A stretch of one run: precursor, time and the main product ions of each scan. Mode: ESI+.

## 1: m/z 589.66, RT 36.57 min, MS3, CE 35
251.0713 8
269.2493 24
383.1544 7
393.3612 8
475.5435 6
484.3592 28
485.0479 15
515.1170 100
520.8912 13
524.0405 32
533.1459 62
541.1217 12
571.3940 21
580.6995 71

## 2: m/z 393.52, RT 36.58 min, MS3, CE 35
132.0771 4
183.2740 4
184.1939 5
251.2113 11
254.7747 14
268.0937 6
269.0921 5
328.5818 4
343.9677 7
355.7302 100
378.4855 30
386.4165 5
387.5598 12

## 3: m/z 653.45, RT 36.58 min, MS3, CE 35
336.2914 21
337.3183 33
354.2824 7
394.1859 7
412.3206 7
467.3558 8
523.4253 10
525.4206 7
608.4016 15
618.4343 16
635.4720 61
636.4481 100

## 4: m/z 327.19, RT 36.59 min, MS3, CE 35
249.1322 23
284.0459 6
304.6746 25
313.2536 24
318.7017 100
319.5241 14

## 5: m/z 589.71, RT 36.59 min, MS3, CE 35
269.1177 21
270.3712 5
413.3137 7
475.9417 12
484.3831 12
485.2072 7
515.0482 100
524.3845 30
525.4183 7
533.0992 47
533.9158 6
545.8965 5
580.5493 74
581.2491 25

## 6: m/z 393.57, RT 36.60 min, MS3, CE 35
211.0489 38
231.0591 18
269.1369 56
318.9252 19
326.9955 17
328.0898 20
343.7160 54
344.3473 64
355.9225 100
377.6306 28
378.3800 19
382.3065 20
384.2646 18
387.3183 76

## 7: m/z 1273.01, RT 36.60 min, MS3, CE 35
1158.0938 10
1163.7109 6
1170.4275 5
1192.8774 5
1195.7305 7
1201.5334 10
1207.5431 33
1213.5149 19
1218.9517 5
1225.7390 9
1234.0981 14
1234.8572 8
1240.2548 100
1251.4788 8

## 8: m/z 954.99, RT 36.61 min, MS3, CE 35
838.0929 59
868.8445 14
878.4975 71
899.6834 26
930.9645 100

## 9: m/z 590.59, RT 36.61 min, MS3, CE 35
239.5821 65
465.6693 58
482.4263 31
500.4305 41
511.3046 27
524.5611 77
525.2811 79
534.5053 100
538.4206 27
544.5208 32
556.5701 95
563.1366 63
577.0270 75
582.3058 87

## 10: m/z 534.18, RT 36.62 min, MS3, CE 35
405.4268 55
441.2829 27
452.4476 14
482.3367 22
491.8858 38
520.3661 86
525.2286 100

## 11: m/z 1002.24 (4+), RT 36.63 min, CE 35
931.1831 13
1208.3687 8
1235.0741 4
1241.0443 100
1985.3241 5

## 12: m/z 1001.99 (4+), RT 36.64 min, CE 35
931.0327 19
1208.4410 6
1235.0160 6
1240.9362 100
1845.1569 4
1856.5494 4
1970.5294 7
1979.5194 12

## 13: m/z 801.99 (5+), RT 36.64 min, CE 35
931.1210 100
955.8536 11

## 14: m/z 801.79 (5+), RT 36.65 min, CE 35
931.0212 100
955.7791 9
1997.3528 4

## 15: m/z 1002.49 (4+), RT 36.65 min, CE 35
931.2266 15
1208.4716 8
1241.1473 100

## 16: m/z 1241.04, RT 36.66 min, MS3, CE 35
1192.2367 6
1193.4534 8
1196.2798 5
1202.3325 30
1208.2875 100

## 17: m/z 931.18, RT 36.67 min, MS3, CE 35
667.5358 17
740.6151 18
841.8878 24
849.9135 19
853.4037 8
854.0395 14
873.9575 14
878.4713 39
884.4066 13
894.1870 9
897.4922 20
902.1375 100
906.4431 61
907.3100 25

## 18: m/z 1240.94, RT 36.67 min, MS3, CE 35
1193.4882 9
1196.3872 4
1202.1857 29
1208.2163 100

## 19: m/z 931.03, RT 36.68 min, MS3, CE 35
601.6187 16
624.2739 12
701.3373 26
794.6171 16
811.7858 16
856.1983 9
873.8504 14
878.5141 92
884.0449 46
888.8498 9
894.9116 13
897.8970 25
901.9637 68
906.4843 100

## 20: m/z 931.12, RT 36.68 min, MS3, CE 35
845.5936 13
849.7028 10
853.2466 8
854.1663 9
873.9263 12
878.6588 33
888.0639 6
895.6042 30
897.6483 29
902.1008 100
906.4155 82
907.0221 65
911.1401 6
916.5703 7

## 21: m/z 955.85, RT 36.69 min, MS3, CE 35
268.9466 6
339.9428 5
553.9042 4
807.9036 7
878.2484 12
890.3696 14
920.2569 21
921.2048 16
926.8790 34
931.3266 100
934.7241 13

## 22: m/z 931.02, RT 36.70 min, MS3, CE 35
845.2292 5
849.3314 10
878.3481 19
883.9460 9
895.5373 7
897.4901 10
901.9675 48
906.4410 100
909.3172 4
917.7877 6

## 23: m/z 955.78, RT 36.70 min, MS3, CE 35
294.1630 9
383.4617 10
565.3800 5
811.1445 10
869.7545 24
906.7208 37
917.0975 19
920.1713 16
922.3087 34
925.7707 14
931.4512 100
934.6810 7

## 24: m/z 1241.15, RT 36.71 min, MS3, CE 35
1187.3643 5
1193.4703 7
1196.3831 10
1202.4375 35
1208.4087 100

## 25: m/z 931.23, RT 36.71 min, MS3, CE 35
658.8902 62
660.6092 19
737.7918 34
758.6508 25
770.5090 100
825.9865 18
849.3514 45
878.7011 66
902.6555 48
906.5546 98
907.2698 12
920.6719 33

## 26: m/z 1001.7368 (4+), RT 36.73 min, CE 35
931.1062 13
1208.6959 8
1241.0188 100
1891.3361 7
1938.1451 8
1954.3538 31
1964.5706 7
1969.7084 9
1973.7184 15
1974.7557 7
1978.3695 6
1982.7196 8
1994.9288 19
1997.8342 14

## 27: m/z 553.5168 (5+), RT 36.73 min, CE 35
520.8128 45
526.5789 43
583.2225 94
611.5079 25
620.5735 20
650.6585 100
1873.2638 41
1944.5110 20
1957.8524 38
1959.5115 19
1961.9874 34
1970.2405 23
1983.3088 25
1997.8253 25

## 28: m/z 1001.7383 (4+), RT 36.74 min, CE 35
1240.9136 100
1843.1077 25
1919.6140 24
1940.2946 14
1945.1042 24
1972.4631 17
1976.3933 17
1980.9528 19
1987.4084 59
1990.0824 80
1991.3212 23
1996.4861 21
1997.6794 12
1998.9371 38

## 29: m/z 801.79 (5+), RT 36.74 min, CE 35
931.0627 32
1872.9969 22
1881.9226 18
1914.6527 26
1919.3904 28
1956.8756 19
1961.8580 19
1965.4255 19
1973.3033 50
1977.2836 23
1987.5906 21
1991.6678 46
1994.9647 46
1999.6122 100

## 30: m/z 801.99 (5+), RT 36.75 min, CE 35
931.1678 100
955.9996 10
1930.2048 14
1947.1267 12
1956.0438 20
1960.4039 10
1965.0964 13
1971.9480 14
1973.6210 68
1977.4812 11
1980.3845 57
1990.4435 70
1993.9967 15
1998.3323 27

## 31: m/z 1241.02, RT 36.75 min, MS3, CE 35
1022.8226 4
1071.5814 5
1137.5613 6
1138.6770 5
1192.4453 4
1193.4641 9
1196.5082 9
1201.9374 33
1202.5796 31
1208.3555 100

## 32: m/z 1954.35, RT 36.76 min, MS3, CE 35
1829.6038 18
1878.5288 31
1899.0505 28
1902.2092 14
1906.0366 18
1907.3340 100
1917.0203 16
1917.8972 20
1925.2922 12
1928.9143 11
1933.7341 11
1940.2781 34
1943.0735 40
1946.5959 37

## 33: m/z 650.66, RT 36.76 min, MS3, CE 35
427.3857 6
464.1570 13
507.0001 7
549.8218 35
583.0005 90
614.5347 12
615.2118 9
620.5726 100
621.3165 7
623.7145 5
631.9792 9
636.5163 6
637.6602 39
642.5223 6

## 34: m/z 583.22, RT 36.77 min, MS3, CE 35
226.1155 28
431.8193 60
469.5334 28
507.0602 44
511.0064 46
514.6029 34
519.4810 100
526.3086 32
534.3881 78
540.0630 26
549.7319 35
551.2002 46
571.4376 58
572.8801 28

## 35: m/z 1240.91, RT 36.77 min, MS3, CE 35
1027.3760 5
1071.4550 9
1132.4800 8
1138.0664 8
1185.4918 6
1193.2125 11
1202.1050 64
1202.8885 8
1208.2671 100
1212.1815 4
1226.4104 5

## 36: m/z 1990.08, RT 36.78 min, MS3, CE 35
1899.6826 12
1921.0227 28
1923.2266 100
1941.6079 13
1942.6819 22
1946.8452 20
1956.3875 14
1964.1543 22
1970.1328 44
1972.3103 38
1979.8835 20
1980.8079 24
1983.7695 38
1990.0857 12

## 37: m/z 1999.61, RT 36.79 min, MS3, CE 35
1899.4858 20
1936.8655 53
1951.7161 67
1953.7378 52
1956.0706 100
1958.2439 31
1974.6663 56
1978.6289 31
1980.7512 35
1981.9734 64
1986.9163 25
1989.6870 43
1990.8667 55
1995.3699 23

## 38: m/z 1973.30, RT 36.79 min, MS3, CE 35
1814.5352 22
1826.8140 30
1865.3914 49
1893.0398 21
1894.0603 100
1900.2549 57
1904.4119 30
1942.7031 24
1944.1787 24
1945.2146 18
1963.1248 22
1965.4731 71
1968.5881 32
1969.7644 62

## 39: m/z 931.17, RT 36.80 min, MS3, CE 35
740.6531 16
781.9316 18
816.6469 26
819.7548 17
825.9333 19
849.2943 27
854.2779 25
873.4387 17
878.7132 31
884.1686 20
897.4590 79
901.9058 60
902.7292 76
906.5935 100

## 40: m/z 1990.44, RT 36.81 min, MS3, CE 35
1926.4744 71
1939.0242 27
1941.4551 29
1948.4338 28
1949.6707 100
1957.1489 83
1957.8528 41
1959.8608 70
1968.7043 26
1970.4407 38
1973.8489 30
1978.1592 99
1979.5657 29
1988.7390 43

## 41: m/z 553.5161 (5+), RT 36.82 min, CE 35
520.7389 35
526.4225 24
583.1572 54
650.7561 74
1840.9163 27
1954.8763 83
1969.6898 100
1984.7135 17
1988.0657 35
1991.1418 71
1992.8063 44
1995.1112 19
1995.7955 19
1999.4929 39

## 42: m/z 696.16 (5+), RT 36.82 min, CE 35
633.2910 20
683.9482 60
724.3904 100
797.2282 64
1814.6154 20
1856.0994 18
1877.5538 19
1895.6781 23
1931.4923 22
1943.0250 17
1975.2406 22
1987.0588 18
1988.2157 26
1996.4290 19

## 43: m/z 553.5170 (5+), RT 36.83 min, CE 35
520.8724 34
526.7667 21
583.0544 35
583.6890 23
611.5574 10
620.6572 14
646.7132 13
650.7769 100
740.0330 19
1917.7267 11
1928.7162 33
1942.7487 15
1966.8396 14
1983.7037 27

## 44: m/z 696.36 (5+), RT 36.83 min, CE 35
633.2957 22
638.0565 27
684.0262 79
724.6137 100
756.7689 32
797.2056 76
1938.4045 8
1942.9358 9
1970.3821 9
1973.8700 8
1991.3209 9
1994.0110 20
1995.3129 7
1996.3719 7

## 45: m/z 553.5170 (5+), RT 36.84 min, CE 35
583.1518 31
650.6424 42
1909.5665 44
1937.6869 28
1944.8547 25
1957.1722 89
1969.2550 100
1975.4100 31
1977.1420 33
1982.6764 25
1984.7649 21
1991.1931 25
1994.0354 46
1996.0736 67

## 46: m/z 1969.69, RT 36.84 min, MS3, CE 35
1831.6836 45
1868.4553 20
1888.1218 26
1891.9849 24
1913.5894 54
1930.9204 20
1935.8198 28
1938.7327 28
1955.3347 23
1957.1028 100
1958.3928 61
1960.2112 57
1961.7620 17
1964.8208 71

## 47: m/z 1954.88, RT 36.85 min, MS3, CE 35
1758.3220 25
1826.9832 13
1860.5708 28
1883.6006 10
1890.9844 43
1912.4646 100
1929.9407 10
1931.8281 20
1932.4482 19
1937.1101 11
1940.1228 18
1942.3069 16
1949.0261 27
1950.4949 13

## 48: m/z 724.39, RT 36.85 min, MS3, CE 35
633.2490 18
643.7623 7
683.9028 100
684.9087 5
691.5384 6

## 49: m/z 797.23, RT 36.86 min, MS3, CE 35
683.9643 10
724.4883 100
725.6122 4

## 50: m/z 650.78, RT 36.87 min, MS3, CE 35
426.4722 11
427.2766 5
467.9741 4
474.7062 11
550.5833 8
573.5478 9
583.0895 100
584.0120 12
591.2254 4
614.4418 7
615.0668 11
620.6708 55
637.9072 5
639.9619 10

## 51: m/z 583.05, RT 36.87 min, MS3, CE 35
432.3674 47
465.1605 22
487.0802 22
500.3615 16
507.2447 58
538.5502 22
544.3081 19
562.2509 100
565.6219 50
568.0439 55
568.7122 32
571.3805 57
572.5573 48
573.6741 32

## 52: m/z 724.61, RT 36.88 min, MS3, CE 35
633.4122 23
646.5536 5
647.2493 4
651.1320 10
655.7415 7
684.0704 100
696.1813 7

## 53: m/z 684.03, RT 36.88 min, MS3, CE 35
595.4800 5
600.3065 9
628.8304 7
633.1638 100
634.0745 4
651.3628 10
654.3331 6
655.5585 18

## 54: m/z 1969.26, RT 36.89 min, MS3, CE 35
1880.5334 47
1913.2092 32
1915.3315 11
1922.5310 34
1927.7605 25
1936.0127 9
1941.1116 59
1951.7239 32
1953.7329 10
1954.4529 47
1957.6868 13
1958.5400 100
1959.7053 19
1964.6445 9

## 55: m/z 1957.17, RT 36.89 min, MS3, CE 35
1863.1406 31
1878.5730 24
1890.4980 23
1901.6475 29
1906.4907 69
1908.4988 25
1910.4031 36
1913.9783 32
1920.6367 43
1927.6477 29
1938.1511 27
1943.9407 100
1950.6780 33
1955.6035 32

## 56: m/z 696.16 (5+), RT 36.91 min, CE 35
633.2160 14
638.0632 28
683.9559 81
724.4905 100
756.7122 26
797.2175 77
1923.4425 14
1927.0045 13
1977.2477 12
1989.0211 12
1992.2922 40
1993.6418 15
1995.7830 25
1998.7211 12

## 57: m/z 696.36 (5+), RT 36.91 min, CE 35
274.0180 6
579.6893 7
633.2469 13
638.0141 20
684.0253 70
724.5483 100
756.7542 30
797.3325 65
1956.3239 7
1967.0104 12
1977.8844 10
1986.8854 5
1987.7762 9
1990.8805 10

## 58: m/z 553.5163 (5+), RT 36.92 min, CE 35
520.7192 38
583.0599 52
620.8309 25
650.6596 100
1886.1639 26
1907.2253 22
1913.6464 23
1931.7410 26
1958.3229 49
1964.8947 25
1971.4325 23
1976.7366 29
1977.5232 71
1987.8698 24

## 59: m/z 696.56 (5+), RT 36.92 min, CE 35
274.0871 6
579.8174 6
633.3386 19
638.1182 25
684.0629 64
724.6203 100
756.7914 33
797.3471 65
1965.3141 7
1978.4333 18
1993.8275 5
1998.5261 13

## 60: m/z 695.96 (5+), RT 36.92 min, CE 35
637.8591 23
683.8776 49
724.3443 90
756.5930 26
797.0673 100
1945.9557 13
1961.5007 66
1966.1926 22
1971.3630 38
1973.7130 12
1974.9960 26
1978.7634 20
1982.6539 16
1990.7518 12

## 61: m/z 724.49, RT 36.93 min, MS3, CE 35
633.0635 22
646.7209 6
664.4879 4
679.2491 10
683.9250 100
684.5931 5
691.7515 9
695.8009 6

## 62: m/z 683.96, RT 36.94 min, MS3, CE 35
544.9694 5
605.0869 25
613.0268 13
633.2227 100
633.9066 4
646.6392 30
647.3406 6
651.4616 4
655.5251 18

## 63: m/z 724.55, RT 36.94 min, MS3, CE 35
633.2120 17
683.8986 100
684.7331 7
685.5645 4
696.0703 7

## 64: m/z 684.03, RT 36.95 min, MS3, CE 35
605.0731 4
628.5075 13
633.1738 100
646.6590 29
651.0750 9
654.8462 8
655.8923 29

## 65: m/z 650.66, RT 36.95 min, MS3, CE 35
183.0848 4
275.0907 6
471.2015 10
501.5052 17
568.7383 24
577.0845 7
582.9369 100
583.6129 20
614.4606 6
620.7358 67

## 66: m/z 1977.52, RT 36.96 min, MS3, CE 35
1817.9026 51
1888.6084 65
1898.6340 30
1913.6594 50
1931.5278 33
1941.2229 51
1954.9019 37
1960.0498 34
1963.4006 59
1965.2585 100
1965.9976 36
1968.3425 30
1973.0874 45
1974.2249 71

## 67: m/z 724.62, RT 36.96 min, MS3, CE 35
618.2103 5
633.2278 47
656.1116 5
679.9089 12
684.0693 100
687.2401 10
690.3921 4
694.6647 9

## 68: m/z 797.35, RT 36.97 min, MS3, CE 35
684.3547 15
724.5413 100

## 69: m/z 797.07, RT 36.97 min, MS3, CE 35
724.3618 100
725.4197 4

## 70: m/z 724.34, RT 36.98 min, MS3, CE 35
605.2364 11
633.1081 27
647.0028 6
650.7527 6
683.8172 100
687.4199 4

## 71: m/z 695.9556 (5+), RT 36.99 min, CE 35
633.2119 17
638.0599 17
683.9990 59
724.5222 100
756.7789 21
797.3427 51
1929.9449 13
1974.3451 12
1977.4983 11
1979.8348 51
1986.4856 17
1990.6023 13
1992.7360 13
1998.8671 30

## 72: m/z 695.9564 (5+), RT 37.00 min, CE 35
579.6739 8
633.2710 21
637.9891 25
683.9362 65
724.4643 100
756.6793 29
797.2010 74
1943.5006 31
1962.6350 8
1969.1454 15
1972.0968 14
1984.4647 9
1992.2111 16
1996.9261 11

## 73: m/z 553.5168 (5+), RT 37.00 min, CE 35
583.0145 29
583.6473 24
650.8455 96
739.7759 28
1929.6975 27
1939.9701 25
1940.9377 38
1961.0579 26
1970.8087 100
1984.4064 24
1988.1354 46
1992.6726 24
1996.5017 82
1998.1028 34

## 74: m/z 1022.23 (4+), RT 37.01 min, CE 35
951.0282 9
1234.7920 5
1267.6569 100
1300.4764 6
1891.6648 4
1902.2484 5
1945.4612 6
1955.9586 12
1962.2805 5
1963.3269 5
1986.0050 10
1988.5481 22
1990.7864 5
1997.3734 4

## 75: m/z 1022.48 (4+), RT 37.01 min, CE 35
951.2286 7
1235.0089 6
1267.1779 8
1267.7864 100
1973.5198 5
1996.3546 7
1999.2738 9

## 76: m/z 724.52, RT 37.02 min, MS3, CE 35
451.0091 5
633.4512 24
646.4549 8
655.3522 5
678.5436 4
684.0026 100
686.8566 8
691.4822 8

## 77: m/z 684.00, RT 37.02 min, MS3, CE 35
269.1276 9
484.3748 10
592.7714 7
633.4290 100
646.8082 34
651.0401 30
651.6581 21

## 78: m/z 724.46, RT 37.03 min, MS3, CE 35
251.1531 5
366.0690 10
629.2657 29
633.2827 7
656.2532 14
676.7640 12
679.4383 22
684.0361 100
691.5836 28
696.3308 4

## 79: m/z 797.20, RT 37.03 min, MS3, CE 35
683.6821 8
720.3891 15
724.5472 100
725.2173 6
726.1116 5
779.2092 5

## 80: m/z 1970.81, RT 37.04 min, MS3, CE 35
1757.8491 25
1839.7991 24
1894.7903 100
1908.6213 30
1924.0071 21
1927.1824 65
1928.5115 38
1941.8420 27
1962.8809 27
1963.7080 22
1965.3875 22
1966.3850 23
1967.5183 47
1968.4023 36

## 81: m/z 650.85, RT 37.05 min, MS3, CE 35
341.4594 9
497.5296 10
498.4396 8
506.8450 12
550.2966 11
583.0742 100
583.7129 20
600.9982 6
609.5901 10
620.9102 47
621.6092 21
625.9047 18
638.2473 10
642.1969 21

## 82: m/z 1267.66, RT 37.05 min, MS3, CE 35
1091.5958 5
1196.3965 8
1202.2010 32
1208.3610 12
1212.0360 4
1220.1604 9
1222.7849 10
1228.9580 46
1234.8506 100

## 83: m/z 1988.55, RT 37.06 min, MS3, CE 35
1898.2407 48
1920.6907 86
1927.4116 89
1939.9421 84
1943.4758 34
1945.6423 56
1950.8325 44
1958.2830 100
1959.1660 83
1962.1670 58
1963.7822 72
1964.9976 27
1973.7312 40
1983.6948 29

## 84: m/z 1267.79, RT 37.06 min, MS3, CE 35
1158.9529 5
1187.7876 6
1196.4805 10
1202.3381 39
1208.3718 15
1220.3110 7
1222.9794 14
1229.0791 52
1234.9436 100
1250.3859 4

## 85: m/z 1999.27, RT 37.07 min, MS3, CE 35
1862.3201 32
1870.3330 53
1894.7925 38
1903.9761 39
1926.3865 47
1929.6372 31
1934.1780 55
1959.1770 32
1964.5400 66
1970.2642 100
1974.4897 75
1988.2271 43
1991.6458 33
1996.5686 61

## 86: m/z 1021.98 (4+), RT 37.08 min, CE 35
950.8207 8
1234.9963 4
1261.6688 5
1267.4460 100
1300.6708 6
1905.3671 16
1957.8175 6
1963.7460 4
1991.7660 16
1994.6757 5
1997.6427 5

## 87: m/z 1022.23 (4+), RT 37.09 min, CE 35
950.9764 5
1234.9095 7
1267.5953 100

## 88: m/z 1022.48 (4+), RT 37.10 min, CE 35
951.0433 9
1235.0328 7
1267.7344 100
1954.6920 6
1992.7953 10
1994.7365 5

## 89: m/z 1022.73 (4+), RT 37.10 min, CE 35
951.2189 8
1235.3228 7
1267.8793 100
1300.9027 4
1988.8011 5

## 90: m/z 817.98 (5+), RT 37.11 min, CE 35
926.5938 6
951.1519 100
975.7466 9
1946.7565 4
1964.8436 7
1967.5153 6
1972.0585 6
1976.9847 11
1985.0847 8
1989.6686 12
1991.0051 8
1995.6556 9
1997.5328 7
1999.5751 6

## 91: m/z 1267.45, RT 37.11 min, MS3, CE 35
1053.5978 9
1153.5703 5
1158.7540 4
1168.4182 6
1185.8792 6
1189.9834 5
1196.1508 23
1202.0081 63
1208.1233 16
1214.0544 7
1220.0975 16
1222.6361 6
1228.7253 68
1234.8302 100

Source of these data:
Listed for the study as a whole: food metagenome, blank sample
Instrument: LTQ-FT (Thermo Fisher Scientific)
Run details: organism: food metagenome; food: Liquid milk
Study: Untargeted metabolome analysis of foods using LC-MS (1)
